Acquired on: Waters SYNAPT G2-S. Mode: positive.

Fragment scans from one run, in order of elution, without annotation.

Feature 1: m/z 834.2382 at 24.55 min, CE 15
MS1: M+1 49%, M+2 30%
- Intense (>33%): 221.0849	266.9982	281.0514	355.0701	356.0717	357.0690
- Moderate (8-33%): 147.0675	147.0714	207.0337	208.0297	222.0856	223.0857	267.9997	282.0510	283.0489	284.0494	326.9638	328.9644	341.0189	342.0169	343.0201	356.0798	357.0605	400.9845	401.9895	430.0848	504.1143	505.1048	834.2405
- Faint (<8%): 208.0350	209.0289	282.0600	327.9714	416.0410	429.0889	808.5864

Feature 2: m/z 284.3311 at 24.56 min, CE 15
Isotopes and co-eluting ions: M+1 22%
- Intense (>33%): 284.3311
- Faint (<8%): 108.0794	112.1164	116.0626	124.0439	124.0904	147.1199	148.0978	149.1086	157.0912	158.0942	172.1218	173.1079	179.9646	191.1472	196.0889	198.1268	204.9993	205.0150	212.1031	214.1567	215.1264	215.1369	226.1067	226.1363	239.2082	244.0031	250.9660	251.9676	252.9625	267.0113	267.1150	267.1470	271.2150

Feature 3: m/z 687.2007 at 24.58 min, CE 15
- Intense (>33%): 147.0665	207.0339	221.0861	223.0834	267.0001	326.9901	341.0184	342.0180	343.0118	355.0685	431.0852
- Moderate (8-33%): 114.8933	148.0762	208.0284	209.0276	222.0846	268.0010	268.9907	269.0004	281.0526	282.0506	283.0467	295.1079	326.9791	343.0240	344.0204	345.0039	356.0660	357.0624	357.0715	358.0633	358.0720	402.9778	430.0963	432.0822	433.0879

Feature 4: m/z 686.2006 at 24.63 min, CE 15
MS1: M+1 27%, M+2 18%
- Intense (>33%): 147.0667	207.0313	221.0843	267.9996	281.0522	341.0173	342.0177	343.0103	343.0220	430.0878
- Moderate (8-33%): 148.0681	149.0433	208.0313	209.0338	222.0848	223.0827	266.9953	268.9942	282.0537	325.9898	326.9873	344.0105	355.0630	355.0717	356.0643	356.0730	357.0605	357.0700	400.9877	401.9839	429.0814	429.0921	431.0764	431.0898	432.0894	686.1948

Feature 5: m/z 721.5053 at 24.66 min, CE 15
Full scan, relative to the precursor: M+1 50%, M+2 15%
- Intense (>33%): 112.8966	122.0706	176.8725	178.8770	223.0849	270.8030	284.8924	303.3371	304.7999	309.3253	342.1485	355.1619	372.6645	373.7469	379.7738	384.8827	384.9547	427.8609	437.4641	463.9830	468.3756	485.2757	493.2410	522.8441	559.7383	566.5899	586.3526	629.3080	636.4094	638.6483	674.9996	685.0363	689.4604	693.4752	714.6187	721.4977

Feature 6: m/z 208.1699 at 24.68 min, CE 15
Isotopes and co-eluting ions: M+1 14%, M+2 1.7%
- Intense (>33%): 178.1228	192.1380	193.1470	208.1702
- Moderate (8-33%): 148.0771	162.0918	176.1077	177.1145	179.1261
- Faint (<8%): 118.8406	123.0667	124.9341	136.0970	138.0954	148.8345	149.0831	151.1002	152.9637	155.1173	158.9269	162.0963	163.0956	165.1134	171.1508	188.0054	193.1714	194.1485	205.8658

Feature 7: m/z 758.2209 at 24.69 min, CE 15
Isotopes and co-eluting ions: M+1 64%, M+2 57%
- Intense (>33%): 281.0516	341.0171
- Moderate (8-33%): 147.0663	207.0326	221.0847	282.0522	283.0505	324.9869	326.9677	341.0245	342.0172	355.0696	415.0332	429.0860
- Faint (<8%): 149.0445	149.0639	261.9251	265.0197	266.9975	267.0034	267.9995	283.0425	326.9829	327.9707	328.9605	343.0133	343.0216	356.0731	416.0382	417.0409	430.0899	503.0998	503.1112	504.1059	505.1016	758.2186

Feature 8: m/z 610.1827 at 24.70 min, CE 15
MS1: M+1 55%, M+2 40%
- Intense (>33%): 221.0847	266.9990	281.0523	355.0691
- Moderate (8-33%): 147.0654	149.0441	267.0068	267.9988	282.0523	356.0678	357.0639	400.9847	610.1866
- Faint (<8%): 112.8972	205.0518	207.0336	222.0849	223.0836	225.0413	248.9858	265.0210	268.9818	268.9996	283.0442	283.0526	283.2612	326.9648	356.0798	357.0799	358.0656	384.9531	384.9638	401.9764	401.9899	415.0359	417.0330

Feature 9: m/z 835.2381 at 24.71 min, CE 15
- Intense (>33%): 147.0663	221.0827	268.9965	281.0504	283.0486	355.0692	356.0731	357.0674
- Moderate (8-33%): 207.0285	207.0348	208.0320	222.0843	223.0876	225.0455	267.0001	268.0009	282.0519	326.9616	327.9638	328.9618	341.0157	343.0188	355.0777	356.0654	358.0706	396.3375	415.0280	415.0403	417.0228	417.0352	418.0284	429.0882	808.5786	811.6101	833.4932	835.2321

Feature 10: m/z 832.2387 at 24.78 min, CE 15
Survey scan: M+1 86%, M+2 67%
- Intense (>33%): 221.0848	266.9991	281.0508	355.0692	356.0705
- Moderate (8-33%): 147.0668	207.0322	268.0001	282.0514	283.0519	326.9672	341.0175	357.0676	400.9882	415.0373	832.2455
- Faint (<8%): 148.0652	149.0480	208.0318	222.0809	222.0896	223.0801	269.0042	284.0478	285.0038	327.9682	328.9637	342.0122	342.0263	343.0052	343.0186	416.0432	429.0919	503.1065	505.1064	754.1583

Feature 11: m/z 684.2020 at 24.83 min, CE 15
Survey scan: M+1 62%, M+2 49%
- Intense (>33%): 207.0336	221.0847	341.0176	355.0692	429.0870
- Moderate (8-33%): 147.0657	149.0460	208.0316	266.9993	281.0514	282.0539	324.9878	342.0197	343.0208	356.0725	400.9829	430.0892	684.1973
- Faint (<8%): 148.0712	222.0846	223.0615	265.0237	268.0020	283.0459	295.1083	304.0468	326.9927	343.0032	343.0107	344.0139	357.0713	401.9868	402.9861	431.0784	431.0914	489.0541

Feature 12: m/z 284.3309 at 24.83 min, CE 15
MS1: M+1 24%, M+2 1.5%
- Intense (>33%): 284.3307
- Faint (<8%): 110.0341	115.0488	116.0497	118.0863	124.0420	124.1045	128.9838	137.9752	140.0690	145.0700	166.0647	176.0749	179.0032	180.9466	188.1200	190.1408	192.9796	193.1314	199.1427	200.0926	206.9920	212.1388	222.1891	224.8914	224.9164	224.9334	226.2162	232.0932	240.2343	240.2410	243.1563	254.1237	268.1088	268.3080	268.9971

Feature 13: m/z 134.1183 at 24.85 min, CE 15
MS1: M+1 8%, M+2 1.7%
- Intense (>33%): 105.0438	106.0542

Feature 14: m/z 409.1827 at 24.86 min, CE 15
- Intense (>33%): 409.1807
- Moderate (8-33%): 107.0882	111.0546	127.9199	147.8186	163.1535	174.1158	176.8753	177.0923	188.0910	188.1423	241.2176	255.3143	265.1256	267.1786	269.2757	280.9998	308.1195	327.0816	334.3108	372.3596	384.3685	393.3692	393.7139	394.4373
- Faint (<8%): 235.9326	287.1422	307.9004	353.0501	369.1989	375.0780

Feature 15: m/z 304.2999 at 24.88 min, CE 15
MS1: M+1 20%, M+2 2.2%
- Intense (>33%): 212.2371	304.2991
- Moderate (8-33%): 213.2403
- Faint (<8%): 162.0902	163.0673	174.0950	248.9865	262.1850	274.9113

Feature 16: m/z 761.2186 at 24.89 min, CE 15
- Intense (>33%): 281.0513	282.0511	283.0479	343.0172
- Moderate (8-33%): 147.0675	148.0681	149.0473	149.0643	207.0284	207.0350	208.0320	209.0349	221.0834	221.0892	284.0554	326.9635	341.0137	341.0227	342.0226	355.0685	357.0690	358.0720	429.0825	503.1156	505.1078	761.2139
- Faint (<8%): 223.0816	283.0609	301.0605	327.9673	328.9621	415.0373	416.0394	431.0920	432.1004	506.1262

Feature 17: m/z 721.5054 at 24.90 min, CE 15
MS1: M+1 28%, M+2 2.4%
- Intense (>33%): 114.8932	231.8203	262.1584	283.0699	498.5642	512.8920	548.4022	721.5078
- Moderate (8-33%): 147.0721	176.9827	179.1054	205.8853	232.1332	261.2580	295.0977	306.9104	324.4031	339.2964	340.0880	350.2899	355.2784	374.2052	437.1852	445.0207	468.4944	476.7759	510.3188	514.6821	536.9139	547.1172	547.1836	566.8565	606.4989	681.8732	694.3858	706.3911

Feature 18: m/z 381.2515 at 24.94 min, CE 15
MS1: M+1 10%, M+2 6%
- Intense (>33%): 114.1114	147.9753	151.1205	170.0964	215.1088	221.0959	240.2308	241.2413	268.1700	268.1766	280.9227	283.2576	308.2231	321.1037	324.9863	324.9943	325.9852	329.3030	338.2987	341.0103	359.0302	364.1557	366.3256
- Moderate (8-33%): 133.0604	153.0740	158.1055	256.9700	293.0888	318.1856	325.2398	327.1007	331.3199	340.2486	360.8816	365.2050	378.2337

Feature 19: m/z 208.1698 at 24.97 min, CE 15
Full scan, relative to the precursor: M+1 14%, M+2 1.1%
- Intense (>33%): 178.1230	192.1385	193.1450	208.1704
- Moderate (8-33%): 136.0767	162.0925	176.1082	177.1151
- Faint (<8%): 115.0526	123.0683	124.0903	135.0688	135.0794	135.1062	137.0834	148.0786	149.0839	151.1020	153.1385	163.1010	165.1149	171.8736	177.1080	179.1176	179.1252	194.1506

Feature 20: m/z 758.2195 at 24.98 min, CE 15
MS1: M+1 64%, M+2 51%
- Intense (>33%): 281.0519	341.0187
- Moderate (8-33%): 147.0655	149.0473	207.0319	221.0847	266.9981	282.0518	283.0531	326.9677	342.0180	355.0705	415.0350	503.1085
- Faint (<8%): 148.0678	208.0327	222.0850	265.0179	283.0433	299.0646	324.9803	327.9669	343.0114	343.0216	356.0674	356.0772	357.0656	415.0455	416.0367	417.0415	429.0860	430.0894	431.0835	504.1073	504.1166	758.2103

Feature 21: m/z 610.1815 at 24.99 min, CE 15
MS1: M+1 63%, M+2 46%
- Intense (>33%): 221.0855	266.9989	355.0688	400.9830
- Moderate (8-33%): 147.0659	222.0853	267.0075	268.0011	268.9943	281.0475	281.0548	282.0505	283.0455	326.9659	356.0649	356.0746	357.0707	415.0339
- Faint (<8%): 148.0677	149.0432	149.0477	207.0326	208.0302	223.0829	248.9909	250.9645	265.0257	269.0002	282.0627	283.2604	327.9659	357.0594	384.9535	401.9826	402.9779	610.1799

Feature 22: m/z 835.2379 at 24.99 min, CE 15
- Intense (>33%): 147.0692	221.0833	222.0854	267.0001	281.0499	283.0509	355.0699	356.0714	357.0658	358.0649
- Moderate (8-33%): 147.0641	149.0615	207.0352	237.2151	267.9972	268.0043	268.9965	282.0499	284.0515	302.1573	326.9647	341.0101	341.0168	344.0288	359.0673	400.9849	402.9829	406.3991	415.0369	416.0312	431.0844	432.0972	503.1125	565.5148	794.2103	835.2278
